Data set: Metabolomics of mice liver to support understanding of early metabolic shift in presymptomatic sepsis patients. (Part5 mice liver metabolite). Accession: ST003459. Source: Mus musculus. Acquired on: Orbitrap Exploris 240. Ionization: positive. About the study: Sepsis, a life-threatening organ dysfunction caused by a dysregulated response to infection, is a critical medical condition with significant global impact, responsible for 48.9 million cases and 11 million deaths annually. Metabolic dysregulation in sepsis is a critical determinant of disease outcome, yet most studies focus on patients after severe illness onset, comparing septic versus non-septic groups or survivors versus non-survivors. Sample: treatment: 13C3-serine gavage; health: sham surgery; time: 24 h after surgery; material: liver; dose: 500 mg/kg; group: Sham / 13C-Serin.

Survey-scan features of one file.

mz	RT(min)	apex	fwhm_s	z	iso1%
127.015	7.25	4.0e5	3	-	-
595.837	7.25	3.0e5	3	-	-
711.985	7.26	1.7e6	3	-	-
711.842	7.26	1.6e6	3	-	-
829.980	7.26	9.2e5	3	-	-
392.255	7.26	6.6e5	4	-	-
689.596	7.26	6.0e5	3	-	-
779.861	7.26	4.6e5	3	-	-
780.001	7.26	4.3e5	3	-	-
861.990	7.26	2.9e5	3	-	-
532.327	7.27	1.3e6	3	-	-
88.021	7.27	8.1e5	3	-	-
179.107	7.27	7.7e5	4	-	-
675.187	7.27	5.1e5	5	-	-
675.387	7.27	4.8e5	3	-	-
231.207	7.28	1.9e6	3	-	-
189.112	7.28	7.0e5	4	-	-
684.942	7.28	6.6e5	3	-	-
171.102	7.28	6.2e5	3	-	-
798.931	7.28	5.8e5	3	-	-
151.112	7.28	5.3e5	3	-	-
183.102	7.28	4.0e5	5	-	-
202.144	7.28	3.9e5	3	-	-
747.429	7.28	3.2e5	5	-	-
794.442	7.29	6.9e5	4	-	-
844.233	7.29	6.3e5	7	-	-
792.704	7.31	8.0e5	3	2	76
227.125	7.33	1.7e6	3	-	-
172.133	7.33	1.6e6	3	-	-
781.459	7.33	1.3e6	3	-	-
155.107	7.33	9.5e5	5	-	-
781.790	7.33	7.3e5	5	3	137
358.270	7.34	4.5e5	3	-	-
826.947	7.35	1.5e6	3	2	91
774.449	7.35	8.9e5	3	-	-
843.731	7.35	6.0e5	6	-	-
839.460	7.36	1.3e6	3	-	-
783.366	7.36	1.2e6	4	-	-
734.593	7.36	1.1e6	5	-	-
834.204	7.36	6.3e5	6	-	-
783.566	7.37	1.5e6	3	-	-
839.533	7.37	1.4e6	3	-	-
783.832	7.37	1.1e6	5	-	-
734.536	7.37	1.0e6	5	-	-
834.497	7.37	8.9e5	6	-	-
839.246	7.37	6.1e5	4	-	-
783.762	7.38	7.1e5	5	-	-
191.972	7.38	4.4e5	42	-	-
901.207	7.39	1.1e6	4	-	-
758.669	7.39	9.3e5	5	-	-
788.683	7.39	9.0e5	3	-	-
265.070	7.41	1.8e6	3	-	-
788.934	7.41	1.6e6	4	-	-
789.307	7.41	7.7e5	6	-	-
805.066	7.42	9.5e5	3	-	-
203.086	7.43	7.0e5	13	-	-
767.104	7.44	9.6e5	6	-	-
746.748	7.46	9.7e5	6	-	-
723.537	7.46	9.6e5	3	-	-
746.845	7.47	1.4e6	3	-	-
857.264	7.47	1.3e6	6	-	-
771.706	7.47	1.2e6	5	-	-
925.804	7.47	9.8e5	3	-	-
771.672	7.47	7.8e5	4	-	-
810.494	7.47	7.5e5	6	-	-
309.227	7.49	1.2e6	5	-	-
772.405	7.50	8.0e5	4	-	-
240.079	7.55	1.1e6	3	-	-
158.027	7.56	1.0e6	3	-	-
197.152	7.58	5.7e5	3	-	-
109.065	7.58	4.9e5	3	-	-
214.180	7.59	1.8e6	3	-	-
268.188	7.59	8.1e5	3	-	-
743.627	7.59	4.6e5	3	-	-
203.128	7.62	1.4e6	3	-	-
225.110	7.62	6.4e5	5	-	-
185.117	7.62	3.9e5	9	-	-
238.179	7.62	3.8e5	5	-	-
181.122	7.63	1.5e6	3	-	-
483.304	7.63	8.6e5	2	-	-
505.317	7.63	7.7e5	3	-	-
223.133	7.65	1.2e6	3	-	-
205.143	7.65	1.1e6	3	-	-
381.254	7.65	1.1e6	3	-	-
820.052	7.65	4.2e5	4	-	-
205.122	7.66	7.2e5	3	-	-
186.149	7.66	5.7e5	3	-	-
201.148	7.66	3.1e5	7	-	-
169.122	7.66	3.1e5	3	-	-
257.222	7.68	1.3e6	3	-	-
337.116	7.68	8.3e5	3	-	-
315.134	7.68	6.4e5	3	-	-
367.269	7.68	6.1e5	4	-	-
163.075	7.69	7.8e5	5	-	-
384.296	7.69	6.5e5	4	-	-
259.238	7.71	1.7e6	3	-	-
217.122	7.72	1.2e6	3	-	-
273.110	7.72	7.2e5	3	-	-
200.165	7.72	4.6e5	3	-	-
495.224	7.73	1.3e6	3	-	-
299.062	7.73	7.8e5	5	-	-
378.212	7.74	1.2e6	3	-	-
177.055	7.75	1.0e6	3	-	-
95.085	7.75	6.0e5	7	-	-
199.180	7.75	4.6e5	4	-	-
867.208	7.75	4.3e5	4	-	-
246.222	7.75	4.1e5	3	-	-
249.149	7.76	1.7e6	6	-	-
243.195	7.76	1.4e6	4	-	-
298.178	7.76	1.4e6	3	-	-
235.133	7.76	1.3e6	7	-	-
242.212	7.76	8.7e5	3	-	-
227.212	7.76	7.7e5	3	-	-
151.148	7.76	3.0e5	4	-	-
109.101	7.78	1.3e6	3	-	-
241.178	7.78	6.3e5	3	-	-
289.141	7.78	4.6e5	6	-	-
304.894	7.78	4.2e5	75	-	-
155.107	7.80	5.5e5	8	-	-
195.138	7.80	3.4e5	4	-	-
123.080	7.80	2.2e5	4	-	-
346.222	7.81	7.6e5	3	-	-
219.138	7.81	5.3e5	4	-	-
217.143	7.81	3.2e5	3	-	-
191.164	7.82	4.6e5	3	-	-
175.112	7.82	4.5e5	3	-	-
236.907	7.82	3.3e5	74	-	-
269.175	7.82	2.3e5	3	-	-
224.062	7.83	1.8e6	3	-	-
225.061	7.83	1.4e6	3	-	-
240.196	7.83	6.1e5	3	-	-
183.138	7.83	3.6e5	8	-	-
170.154	7.84	8.9e5	3	-	-
237.157	7.84	6.7e5	3	-	-
215.164	7.84	4.8e5	5	-	-
201.148	7.84	3.2e5	3	-	-
265.104	7.85	1.0e6	3	-	-
308.170	7.85	6.5e5	4	-	-
81.070	7.85	5.6e5	5	-	-
237.147	7.85	4.2e5	5	-	-
185.154	7.85	2.8e5	4	-	-
442.337	7.85	2.5e5	3	-	-
100.076	7.85	2.4e5	4	-	-
317.243	7.86	6.7e5	3	-	-
102.091	7.86	3.3e5	4	-	-
268.238	7.87	1.6e5	3	-	-
174.992	7.88	1.3e6	3	-	-
534.255	7.88	1.0e6	3	-	-
348.990	7.88	7.7e5	3	-	-
350.987	7.88	6.9e5	3	-	-
254.994	7.88	5.3e5	3	-	-
98.984	7.88	4.8e5	3	-	-
244.206	7.90	4.0e5	3	-	-
308.186	7.92	4.0e5	3	-	-
197.154	7.92	3.2e5	18	-	-
267.195	7.92	2.4e5	18	-	-
179.143	7.92	1.6e5	6	-	-
202.180	7.93	7.1e5	3	-	-
266.139	7.93	5.5e5	4	-	-
210.185	7.93	2.6e5	3	-	-
242.211	7.94	4.4e5	3	-	-
107.086	7.94	1.5e5	5	-	-
620.291	7.95	9.6e5	3	-	-
485.812	7.95	9.0e5	3	-	-
226.951	7.95	2.1e5	53	-	-
256.263	7.95	1.8e5	5	-	-
396.274	7.96	3.6e5	3	-	-
263.164	7.96	3.3e5	7	-	-
183.174	7.96	1.6e5	33	-	-
225.149	7.97	1.4e6	3	-	-
81.070	7.97	1.4e6	3	-	-
139.148	7.97	1.2e6	3	-	-
179.107	7.97	8.7e5	3	-	-
177.127	7.97	6.7e5	3	-	-
376.298	7.97	5.4e5	20	-	-
97.101	7.97	5.0e5	3	-	-
277.179	7.97	3.4e5	5	-	-
217.143	7.97	2.1e5	6	-	-
309.204	7.98	5.7e5	4	-	-
135.080	7.98	4.6e5	3	-	-
427.317	7.98	3.4e5	3	-	-
187.148	7.98	2.8e5	3	-	-
205.159	7.98	2.7e5	5	-	-
382.300	7.98	2.4e5	12	-	-
249.185	7.99	6.4e5	3	-	-
222.112	7.99	1.6e5	50	-	-
209.154	8.00	1.3e6	3	-	-
225.196	8.00	1.2e6	3	-	-
228.269	8.00	8.2e5	3	-	-
213.149	8.00	3.0e5	9	-	-
369.384	8.00	2.6e5	18	-	-
269.174	8.00	1.9e5	18	-	-
123.117	8.00	1.9e5	50	-	-
340.348	8.02	3.6e5	17	-	-
181.122	8.02	3.2e5	5	-	-
285.206	8.02	3.0e5	5	-	-
307.188	8.02	2.1e5	3	-	-
295.190	8.03	4.3e5	3	-	-
318.281	8.03	3.9e5	3	-	-
297.242	8.03	2.9e5	3	-	-
299.062	8.03	2.3e5	7	-	-
213.185	8.03	2.0e5	20	-	-
198.185	8.04	4.2e5	3	-	-
287.233	8.04	2.2e5	3	-	-
100.076	8.05	1.8e5	79	-	-
288.290	8.06	9.6e5	6	1	16
258.206	8.06	8.6e5	3	-	-
227.201	8.06	6.4e5	3	-	-
384.274	8.06	2.9e5	5	-	-
210.185	8.06	2.3e5	3	-	-
341.305	8.06	2.0e5	12	-	-
196.170	8.06	1.6e5	45	-	-
381.298	8.07	7.6e5	17	-	-
437.193	8.07	6.3e5	3	-	-
119.086	8.07	5.9e5	3	-	-
446.254	8.07	5.1e5	3	-	-
184.170	8.07	3.7e5	3	-	-
319.175	8.07	3.6e5	3	-	-
223.169	8.07	2.8e5	24	-	-
217.106	8.07	1.7e5	44	-	-
249.206	8.08	1.6e6	4	1	16
302.269	8.08	1.2e6	3	-	-
173.154	8.08	3.6e5	4	-	-
174.128	8.08	1.6e5	75	-	-
616.177	8.09	1.2e6	3	1	39
219.138	8.09	1.1e6	4	-	-
254.211	8.09	3.8e5	3	-	-
271.188	8.09	3.0e5	5	-	-
230.248	8.10	7.2e5	3	-	-
145.967	8.10	1.6e5	67	-	-
214.253	8.11	4.8e5	3	-	-
217.122	8.11	3.4e5	6	-	-
283.188	8.11	3.2e5	3	-	-
193.159	8.11	2.2e5	13	-	-
175.148	8.11	1.6e5	5	-	-
331.217	8.12	3.1e5	3	-	-
171.102	8.14	1.8e6	3	1	11
209.154	8.14	1.6e6	4	1	14
129.055	8.14	8.1e5	3	-	-
249.146	8.14	7.6e5	4	-	-
189.112	8.14	6.7e5	3	-	-
706.329	8.14	4.6e5	3	-	-
253.180	8.14	4.6e5	6	-	-
143.070	8.14	3.6e5	3	-	-
430.346	8.14	3.0e5	3	-	-
111.044	8.14	2.7e5	3	-	-
244.191	8.14	1.9e5	7	-	-
377.301	8.14	1.8e5	14	-	-
310.235	8.15	8.2e5	4	-	-
177.127	8.15	3.9e5	4	-	-
135.117	8.15	3.6e5	4	-	-
219.174	8.15	3.4e5	8	-	-
153.127	8.15	3.3e5	3	-	-
253.141	8.15	2.8e5	5	-	-
149.060	8.15	2.8e5	3	-	-
200.237	8.15	2.5e5	3	-	-
149.132	8.15	2.1e5	3	-	-
278.209	8.16	1.3e6	4	-	-
221.117	8.16	1.2e6	3	-	-
290.269	8.16	1.0e6	3	-	-
277.180	8.16	8.6e5	3	-	-
135.080	8.16	6.2e5	3	-	-
294.206	8.16	3.5e5	3	-	-
149.096	8.16	2.9e5	5	-	-
239.201	8.16	2.0e5	4	-	-
182.009	8.18	2.0e5	3	-	-
269.211	8.18	1.6e5	21	-	-
783.573	8.20	2.2e5	24	-	-
347.125	8.21	1.3e6	3	1	19
311.128	8.21	5.8e5	3	-	-
223.075	8.21	3.0e5	3	-	-
327.217	8.21	2.4e5	3	-	-
356.186	8.21	2.3e5	5	-	-
363.099	8.21	2.2e5	4	-	-
230.248	8.22	4.5e5	3	-	-
344.243	8.22	3.1e5	3	-	-
358.222	8.22	1.9e5	3	-	-
711.440	8.23	2.6e5	7	-	-
239.162	8.24	9.3e5	5	-	-
177.055	8.24	6.8e5	3	-	-
163.039	8.24	4.5e5	4	-	-
251.128	8.24	3.7e5	3	-	-
129.127	8.24	3.3e5	3	-	-
217.143	8.24	2.5e5	7	-	-
203.143	8.24	2.0e5	3	-	-
217.162	8.24	2.0e5	9	-	-
601.375	8.26	1.5e6	3	-	-
111.117	8.26	9.0e5	5	-	-
623.889	8.26	8.5e5	3	-	-
304.300	8.26	7.8e5	3	-	-
263.082	8.26	5.4e5	4	-	-
580.365	8.26	3.8e5	3	-	-
337.075	8.27	7.7e5	3	-	-
229.143	8.27	5.9e5	3	-	-
353.266	8.27	3.4e5	59	-	-
343.209	8.27	2.2e5	3	-	-
685.436	8.27	1.9e5	43	-	-
297.083	8.28	1.8e6	3	-	-
288.290	8.28	1.5e6	3	1	18
491.309	8.28	1.4e6	3	-	-
469.296	8.28	1.1e6	3	-	-
315.093	8.28	7.5e5	3	-	-
224.063	8.28	5.5e5	3	-	-
299.062	8.28	5.2e5	3	-	-
332.120	8.28	4.8e5	3	-	-
430.888	8.28	4.6e5	3	-	-
432.885	8.28	4.3e5	3	-	-
225.061	8.28	3.7e5	3	-	-
288.253	8.28	3.3e5	3	-	-
298.082	8.28	3.1e5	3	-	-
452.870	8.28	2.9e5	3	-	-
243.195	8.28	2.0e5	12	-	-
268.227	8.29	6.8e5	5	-	-
656.401	8.29	5.1e5	3	-	-
700.427	8.29	5.0e5	3	-	-
612.375	8.29	3.6e5	3	-	-
290.209	8.29	2.4e5	4	-	-
711.942	8.30	2.0e5	7	-	-
831.237	8.30	1.8e5	5	-	-
325.201	8.31	5.6e5	5	-	-
689.427	8.31	4.1e5	5	2	92
337.271	8.31	4.1e5	10	-	-
724.187	8.31	2.9e5	5	-	-
723.935	8.31	2.9e5	5	-	-
645.401	8.32	1.4e6	4	2	72
667.414	8.32	1.0e6	3	2	65
682.290	8.32	5.5e5	59	-	-
185.154	8.32	4.8e5	3	-	-
167.143	8.32	3.2e5	3	-	-
267.157	8.32	2.4e5	3	-	-
149.132	8.32	2.4e5	4	-	-
567.364	8.32	2.4e5	3	-	-
279.195	8.32	2.0e5	3	-	-
723.685	8.32	1.9e5	4	-	-
623.388	8.33	1.8e6	4	2	80
135.117	8.33	5.1e5	4	-	-
153.127	8.33	2.9e5	4	-	-
249.183	8.34	1.1e6	3	-	-
191.179	8.34	9.9e5	3	-	-
209.190	8.34	9.9e5	3	-	-
310.201	8.34	6.5e5	3	-	-
315.157	8.34	3.4e5	3	-	-
964.587	8.34	2.8e5	3	-	-
237.185	8.34	2.7e5	9	-	-
121.101	8.34	1.7e5	11	-	-
294.206	8.36	1.2e6	3	-	-
920.559	8.36	5.5e5	3	1	59
221.117	8.36	5.0e5	4	-	-
460.782	8.36	2.7e5	3	-	-
683.294	8.36	2.6e5	28	-	-
107.085	8.36	1.8e5	25	-	-
788.479	8.37	1.7e6	3	1	41
425.270	8.37	1.4e6	3	2	46
832.506	8.37	1.2e6	3	1	53
876.532	8.37	8.1e5	3	1	56
211.169	8.37	4.5e5	8	-	-
272.258	8.37	4.2e5	3	-	-
307.248	8.37	2.5e5	5	-	-
438.769	8.37	2.5e5	3	-	-
773.960	8.37	2.0e5	4	-	-
394.744	8.37	1.9e5	3	-	-
231.159	8.38	1.7e6	3	1	13
175.096	8.38	8.3e5	3	-	-
403.257	8.38	7.7e5	3	2	47
101.023	8.38	4.9e5	3	-	-
119.034	8.38	4.5e5	3	-	-
269.173	8.38	3.1e5	3	-	-
253.141	8.38	2.8e5	3	-	-
773.709	8.38	2.6e5	3	-	-
115.039	8.38	2.6e5	6	-	-
167.091	8.38	2.3e5	57	-	-
157.086	8.38	2.3e5	3	-	-
198.185	8.38	2.2e5	5	-	-
612.374	8.39	1.8e6	3	1	33
568.348	8.39	1.3e6	3	1	38
189.073	8.39	1.3e6	72	1	9
524.322	8.39	9.9e5	3	1	29
480.296	8.39	5.8e5	3	-	-
436.269	8.39	4.5e5	3	-	-
698.264	8.39	3.1e5	45	-	-
309.206	8.40	1.8e6	3	1	15
367.257	8.41	4.0e5	3	-	-
239.164	8.43	1.7e6	3	1	15
183.102	8.43	4.8e5	5	-	-
256.191	8.43	3.7e5	3	-	-
330.227	8.43	3.4e5	3	-	-
165.091	8.43	2.4e5	6	-	-
86.060	8.43	2.2e5	5	-	-
296.222	8.43	2.1e5	3	-	-
216.196	8.43	1.7e5	3	-	-
310.201	8.44	8.0e5	3	-	-
205.159	8.44	6.1e5	3	-	-
135.080	8.44	3.4e5	4	-	-
368.301	8.44	3.2e5	3	-	-
265.180	8.44	2.4e5	5	-	-
301.249	8.46	5.8e5	4	-	-
289.194	8.46	2.4e5	3	-	-
291.196	8.48	1.1e6	4	1	21
331.188	8.48	7.7e5	4	1	23
165.055	8.48	4.0e5	3	-	-
